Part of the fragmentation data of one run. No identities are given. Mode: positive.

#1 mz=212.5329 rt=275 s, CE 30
95.0496	61
105.0451	24
141.0007	100

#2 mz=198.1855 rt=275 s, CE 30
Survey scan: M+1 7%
83.0857	1
198.1855	100

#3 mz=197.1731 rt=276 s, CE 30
179.1072	1
197.1732	100

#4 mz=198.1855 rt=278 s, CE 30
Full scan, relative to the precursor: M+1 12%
83.0856	1
97.1011	1
198.1855	100

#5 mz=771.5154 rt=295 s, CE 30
71.0857	2
81.0701	3
83.0856	3
85.1014	1
86.0965	9
95.0856	4
97.1012	1
109.1015	3
121.1014	1
125.0001	5
176.9926	3
184.0736	100
185.0771	13
195.0032	84
311.2580	3
312.2619	2
337.2739	2
338.2765	2
574.4913	3
577.5197	9
599.5018	5
771.5125	22

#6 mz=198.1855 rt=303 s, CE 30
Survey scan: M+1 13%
83.0857	1
97.1011	1
198.1856	100

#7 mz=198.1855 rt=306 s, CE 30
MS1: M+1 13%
83.0854	1
97.1013	1
198.1855	100

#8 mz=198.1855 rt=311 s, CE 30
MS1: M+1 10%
83.0856	1
198.1855	100

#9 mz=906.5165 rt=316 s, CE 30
467.1708	1
481.1886	3
495.1667	33
496.1726	1
513.1736	1
527.1920	2
553.1727	1
555.1874	2
567.1856	1
568.1921	2
569.2033	8
585.2025	1
596.1900	7
628.2168	100
906.5140	11

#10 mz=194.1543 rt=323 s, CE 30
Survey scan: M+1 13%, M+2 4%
98.0602	2
104.0706	5
129.0731	2
135.0440	3
194.1541	100

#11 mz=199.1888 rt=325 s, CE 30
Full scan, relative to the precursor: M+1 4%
74.0965	2
100.0758	1
199.1890	100

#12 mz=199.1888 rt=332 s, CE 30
74.0964	1
83.0857	1
100.0757	1
199.1889	100

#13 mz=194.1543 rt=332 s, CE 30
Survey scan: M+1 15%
98.0602	1
104.0708	5
129.0730	2
135.0443	3
194.1541	100

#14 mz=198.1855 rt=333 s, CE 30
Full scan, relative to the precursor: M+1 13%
83.0857	1
198.1855	100

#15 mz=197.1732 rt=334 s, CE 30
84.0445	1
197.1732	100

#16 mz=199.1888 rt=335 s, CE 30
74.0965	2
199.1890	100

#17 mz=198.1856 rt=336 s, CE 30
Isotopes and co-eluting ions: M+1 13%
83.0856	1
97.1012	1
198.1856	100

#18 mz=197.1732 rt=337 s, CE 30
197.1180	1
197.1733	100

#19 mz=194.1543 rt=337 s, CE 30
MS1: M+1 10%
98.0603	1
104.0710	3
129.0733	1
135.0440	3
194.1542	100

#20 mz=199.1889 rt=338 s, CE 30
74.0965	1
100.0759	1
199.1889	100

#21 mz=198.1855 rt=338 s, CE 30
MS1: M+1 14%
83.0856	1
97.1015	1
198.1856	100

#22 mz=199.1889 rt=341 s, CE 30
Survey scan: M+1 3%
74.0965	2
199.1889	100

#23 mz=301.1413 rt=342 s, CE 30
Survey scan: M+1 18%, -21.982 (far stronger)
106.0650	1
301.1427	100

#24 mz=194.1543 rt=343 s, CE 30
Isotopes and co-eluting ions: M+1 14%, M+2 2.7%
98.0603	2
104.0709	4
129.0732	2
135.0444	3
194.1543	100

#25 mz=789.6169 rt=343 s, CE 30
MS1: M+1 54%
87.7313	4
87.7382	1
184.0734	2
185.0780	1
197.3937	1
789.6180	100

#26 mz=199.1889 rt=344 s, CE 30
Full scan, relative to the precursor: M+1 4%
74.0965	1
100.0756	1
199.1889	100

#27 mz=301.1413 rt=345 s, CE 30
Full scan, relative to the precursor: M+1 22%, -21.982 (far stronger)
106.0650	1
118.8935	1
151.0755	1
167.1042	1
219.0726	1
301.1437	100

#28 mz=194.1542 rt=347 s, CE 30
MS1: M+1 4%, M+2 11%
98.0602	1
104.0708	5
129.0729	2
135.0442	3
194.1542	100

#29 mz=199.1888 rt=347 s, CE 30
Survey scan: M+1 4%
74.0966	1
199.1890	100

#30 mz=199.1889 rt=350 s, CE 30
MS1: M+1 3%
74.0965	1
199.1890	100

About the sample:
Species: Arabidopsis thaliana
Acquired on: Thermo Q Exactive HF hybrid Orbitrap
Run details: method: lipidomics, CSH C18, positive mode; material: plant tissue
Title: Arabidopsis Nit1 knockout metabolomics
